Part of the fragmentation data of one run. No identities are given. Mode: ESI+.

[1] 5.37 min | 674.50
307.0449 = 30; 341.0193 = 48; 342.0205 = 25
355.0675 = 54; 356.0538 = 19; 429.0854 = 100
430.0823 = 49; 656.2451 = 31; 657.2236 = 26
658.2400 = 26; 661.2216 = 26; 666.0789 = 21
666.7710 = 21; 672.1606 = 47

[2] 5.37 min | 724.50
112.8952 = 53; 307.0428 = 62; 329.0179 = 38
640.2167 = 84; 672.1971 = 43; 695.9906 = 44
698.7204 = 44; 705.6208 = 44; 710.9995 = 33
716.0842 = 33; 716.3298 = 55; 718.1415 = 33
719.0008 = 100; 722.0751 = 67

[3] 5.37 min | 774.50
204.0945 = 39; 281.0525 = 73; 431.0609 = 60
618.2439 = 36; 751.0505 = 59; 752.3727 = 79
758.2249 = 100; 759.2301 = 90; 759.3219 = 79
761.2187 = 60; 763.6675 = 50; 765.3259 = 80
771.7986 = 50; 772.1203 = 40

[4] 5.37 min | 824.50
307.0426 = 100; 322.0645 = 37; 798.3170 = 32
803.9060 = 87; 806.8377 = 33; 807.3345 = 54
807.8231 = 87; 808.8322 = 63; 815.2233 = 38
818.0439 = 35; 818.2944 = 28; 819.3614 = 68
820.2858 = 35; 820.3721 = 43

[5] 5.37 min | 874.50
197.0659 = 28; 307.0416 = 100; 309.0426 = 46
322.0609 = 28; 402.1823 = 29; 851.4750 = 28
855.3199 = 34; 856.3008 = 28; 861.7263 = 55
861.8247 = 48; 865.3107 = 28; 868.3167 = 56
869.9487 = 56; 872.8172 = 98

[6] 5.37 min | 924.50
307.0470 = 100; 322.0567 = 28; 552.5214 = 25
656.2126 = 31; 901.1004 = 73; 901.4337 = 32
902.1812 = 31; 907.2540 = 50; 908.2395 = 37
910.4331 = 26; 919.1764 = 32; 920.2856 = 84
922.0087 = 40; 922.3860 = 26

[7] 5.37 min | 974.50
307.0437 = 87; 954.4404 = 80; 954.7820 = 86
955.1250 = 100; 955.4329 = 53; 956.1258 = 50
956.2961 = 72; 962.7807 = 50; 963.1192 = 61
968.1334 = 59; 968.4700 = 90; 968.7984 = 67
969.1101 = 56; 969.4378 = 42

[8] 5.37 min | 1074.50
114.8998 = 27; 307.0443 = 100; 322.0529 = 20
1008.9794 = 27; 1032.6989 = 45; 1038.8800 = 82
1044.8422 = 37; 1047.7841 = 37; 1058.0712 = 97
1062.1730 = 28; 1063.0798 = 37; 1063.8372 = 28
1064.2174 = 74; 1067.3386 = 18

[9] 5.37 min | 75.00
53.0024 = 13; 53.0371 = 5; 55.0542 = 6
56.0504 = 7; 57.0562 = 4; 58.0661 = 5
59.0503 = 100; 60.0452 = 20; 61.0374 = 19
69.0422 = 18

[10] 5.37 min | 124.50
55.0184 = 17; 56.0490 = 18; 58.0650 = 47
59.0493 = 57; 65.0384 = 24; 73.0652 = 19
86.0958 = 100; 91.0525 = 20; 109.0126 = 22
110.0339 = 19; 115.0384 = 34; 118.0847 = 70
119.0357 = 22; 121.0310 = 28

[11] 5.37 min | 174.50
55.0555 = 38; 56.0512 = 16; 72.0817 = 74
104.0540 = 12; 107.0501 = 17; 108.0465 = 23
113.1088 = 31; 135.0452 = 40; 136.0410 = 49
153.0677 = 100; 154.0689 = 13; 159.1143 = 80
160.1163 = 16; 171.1142 = 17

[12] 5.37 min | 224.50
70.0639 = 22; 85.0275 = 26; 91.0529 = 35
119.0492 = 46; 123.0443 = 56; 136.0762 = 100
142.0878 = 48; 147.0448 = 34; 149.0236 = 27
159.0669 = 22; 165.0557 = 91; 177.1022 = 29
205.1587 = 40; 218.1388 = 41

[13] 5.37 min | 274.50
119.0348 = 4; 121.0291 = 5; 135.0291 = 6
136.0700 = 4; 137.0462 = 100; 138.0482 = 12
149.0243 = 95; 150.0260 = 12; 152.0571 = 31
153.0604 = 5; 159.0275 = 6; 205.0861 = 6
230.1406 = 8; 258.1347 = 18

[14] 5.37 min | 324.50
156.0778 = 11; 159.1114 = 56; 174.9994 = 15
197.9263 = 19; 305.1096 = 12; 306.0845 = 17
307.0438 = 100; 308.0431 = 17; 309.0435 = 20
312.1190 = 14; 316.1391 = 29; 320.1662 = 11
322.0547 = 25; 322.1847 = 13

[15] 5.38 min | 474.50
147.0687 = 21; 221.0858 = 24; 295.1061 = 23
341.0211 = 55; 343.0155 = 21; 369.1249 = 32
429.0935 = 55; 430.0944 = 22; 431.0800 = 25
445.1226 = 100; 446.1244 = 45; 447.1174 = 41
459.1740 = 28; 462.1448 = 28

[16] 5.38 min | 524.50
147.0650 = 17; 221.0852 = 21; 269.0951 = 12
281.0502 = 100; 282.0550 = 29; 283.0519 = 16
291.0730 = 11; 299.0600 = 11; 415.0394 = 23
416.0374 = 12; 503.1094 = 23; 504.1146 = 15
505.1051 = 13; 519.1426 = 23

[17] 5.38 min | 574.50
159.0271 = 20; 175.1185 = 11; 221.0872 = 13
291.0711 = 42; 292.0871 = 10; 307.0461 = 100
426.1375 = 10; 440.1849 = 12; 536.1888 = 14
556.2883 = 15; 557.2706 = 11; 558.2906 = 21
559.1591 = 12; 572.2325 = 23

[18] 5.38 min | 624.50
221.0826 = 26; 267.0005 = 17; 281.0514 = 23
355.0682 = 73; 356.0682 = 29; 357.0666 = 14
607.2073 = 13; 610.1772 = 100; 611.1821 = 56
612.1897 = 26; 612.2455 = 13; 613.1970 = 39
615.1380 = 16; 618.2812 = 22

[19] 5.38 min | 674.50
147.0605 = 23; 221.0847 = 31; 307.0499 = 21
341.0293 = 87; 342.0163 = 40; 344.9969 = 24
355.0705 = 33; 356.0630 = 33; 357.0775 = 26
400.9849 = 23; 429.0952 = 100; 430.0968 = 20
432.0730 = 20; 656.2198 = 30

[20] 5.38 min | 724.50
110.0673 = 54; 112.8930 = 73; 175.0931 = 50
217.0801 = 77; 252.1123 = 51; 307.0421 = 79
322.0570 = 48; 344.0505 = 53; 708.3409 = 100
709.6879 = 65; 710.3497 = 70; 714.2903 = 70
715.2266 = 76; 716.3351 = 76

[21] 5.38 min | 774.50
147.0605 = 31; 221.0914 = 38; 282.0392 = 43
316.1564 = 30; 341.0260 = 75; 344.0363 = 32
355.0656 = 40; 356.0784 = 32; 415.0598 = 35
445.1689 = 36; 758.2183 = 100; 761.2360 = 82
762.2906 = 94; 771.7946 = 59

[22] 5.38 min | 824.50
307.0478 = 27; 322.0746 = 29; 355.0734 = 31
801.3481 = 28; 803.0278 = 48; 803.8760 = 32
804.8958 = 21; 806.3725 = 18; 806.7736 = 32
807.3143 = 37; 807.8169 = 60; 817.2282 = 18
821.8878 = 100; 822.8817 = 35

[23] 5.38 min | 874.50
307.0426 = 21; 308.0376 = 12; 316.1338 = 11
322.0544 = 13; 402.1934 = 10; 599.4971 = 14
794.9521 = 20; 857.3738 = 21; 859.8318 = 11
863.3759 = 21; 864.2891 = 16; 867.7232 = 25
868.7288 = 16; 872.8281 = 100

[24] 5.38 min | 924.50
307.0472 = 50; 900.7686 = 68; 901.1012 = 36
901.4465 = 100; 902.4187 = 47; 902.8219 = 44
906.3130 = 59; 909.4171 = 35; 910.1860 = 53
910.8251 = 53; 914.3618 = 36; 914.8002 = 41
920.4570 = 42; 922.0792 = 48

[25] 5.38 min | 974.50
307.0453 = 44; 843.8973 = 32; 954.4596 = 100
954.7812 = 72; 955.1246 = 74; 955.4688 = 82
962.4724 = 41; 963.1085 = 41; 968.1209 = 83
968.4457 = 79; 968.4918 = 33; 968.8008 = 79
969.4202 = 35; 970.1482 = 31

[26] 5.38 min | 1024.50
307.0439 = 100; 322.0544 = 99; 983.9047 = 46
1005.1004 = 46; 1008.4367 = 47; 1008.8044 = 58
1009.1454 = 81; 1011.6682 = 47; 1014.4774 = 70
1016.2189 = 47; 1016.4620 = 47; 1016.7978 = 47
1022.4861 = 47; 1022.7751 = 47

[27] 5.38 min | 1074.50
307.0399 = 98; 322.0645 = 43; 1052.0304 = 99
1056.9188 = 45; 1058.4651 = 73; 1059.6017 = 63
1062.4906 = 82; 1064.3049 = 45; 1064.4432 = 45
1067.2279 = 69; 1067.4817 = 100; 1067.7539 = 36
1070.3627 = 55; 1071.4117 = 37

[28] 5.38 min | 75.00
53.0022 = 17; 55.0528 = 7; 58.8709 = 13
59.0500 = 100; 60.0454 = 16; 61.0276 = 5
61.0436 = 8; 65.0381 = 6; 69.0442 = 17
70.0645 = 7

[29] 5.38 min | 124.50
55.0214 = 24; 55.0534 = 18; 58.0645 = 56
59.0482 = 51; 65.0376 = 21; 70.0664 = 20
72.0793 = 23; 73.0653 = 26; 86.0956 = 100
89.0593 = 25; 115.0393 = 19; 118.0850 = 91
119.0355 = 19; 121.0346 = 22

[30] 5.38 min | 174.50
55.0552 = 33; 56.0505 = 14; 72.0819 = 67
107.0509 = 16; 108.0453 = 20; 110.0612 = 12
113.1085 = 29; 135.0461 = 32; 136.0418 = 50
153.0677 = 100; 154.0690 = 17; 159.1149 = 87
160.1167 = 17; 171.1148 = 26

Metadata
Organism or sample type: Homo sapiens
Mass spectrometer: TripleTOF 5600+
This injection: material: serum; clinical group: NASH without carcinoma; method: SWATH positive mode
Study: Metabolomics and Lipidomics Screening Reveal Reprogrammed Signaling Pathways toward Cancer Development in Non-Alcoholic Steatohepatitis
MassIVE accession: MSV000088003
